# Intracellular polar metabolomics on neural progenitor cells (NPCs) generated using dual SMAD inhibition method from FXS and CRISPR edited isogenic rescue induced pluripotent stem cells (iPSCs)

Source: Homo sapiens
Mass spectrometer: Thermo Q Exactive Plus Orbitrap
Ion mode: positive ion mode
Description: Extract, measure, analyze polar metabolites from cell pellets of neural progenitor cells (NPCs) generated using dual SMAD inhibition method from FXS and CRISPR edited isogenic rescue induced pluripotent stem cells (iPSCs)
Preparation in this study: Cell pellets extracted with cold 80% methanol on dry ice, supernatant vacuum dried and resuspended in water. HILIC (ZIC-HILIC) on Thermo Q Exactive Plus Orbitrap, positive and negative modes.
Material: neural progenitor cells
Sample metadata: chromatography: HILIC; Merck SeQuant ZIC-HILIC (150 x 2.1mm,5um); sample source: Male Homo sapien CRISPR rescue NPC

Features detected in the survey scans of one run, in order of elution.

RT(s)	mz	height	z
292	403.218	7.1e4	-
292	134.060	7.0e4	-
292	239.248	6.1e4	-
292	550.627	5.9e4	-
293	180.138	5.7e5	1
293	210.050	4.2e5	-
293	149.060	4.1e5	-
293	109.076	2.8e5	-
293	255.154	1.5e5	-
293	192.102	1.2e5	-
293	159.076	1.2e5	-
293	175.108	1.0e5	-
293	210.123	1.0e5	-
293	196.108	1.0e5	-
293	546.488	9.1e4	-
293	137.107	8.2e4	-
293	157.170	7.1e4	-
293	216.066	6.7e4	-
293	193.108	5.8e4	-
294	91.055	4.1e5	-
294	255.145	1.3e5	-
294	122.096	1.1e5	-
294	316.136	7.6e4	-
294	108.081	6.9e4	-
294	228.134	6.2e4	-
294	115.050	6.0e4	-
296	294.154	4.4e5	-
296	229.154	3.6e5	-
296	170.096	8.2e4	-
296	158.040	7.4e4	-
296	164.082	7.3e4	-
296	263.105	7.2e4	-
296	268.186	7.1e4	-
296	166.134	6.6e4	-
297	276.144	2.5e5	-
297	355.368	8.6e4	-
297	261.121	7.3e4	-
297	270.108	6.9e4	-
297	103.123	5.9e4	-
299	70.066	3.0e5	-
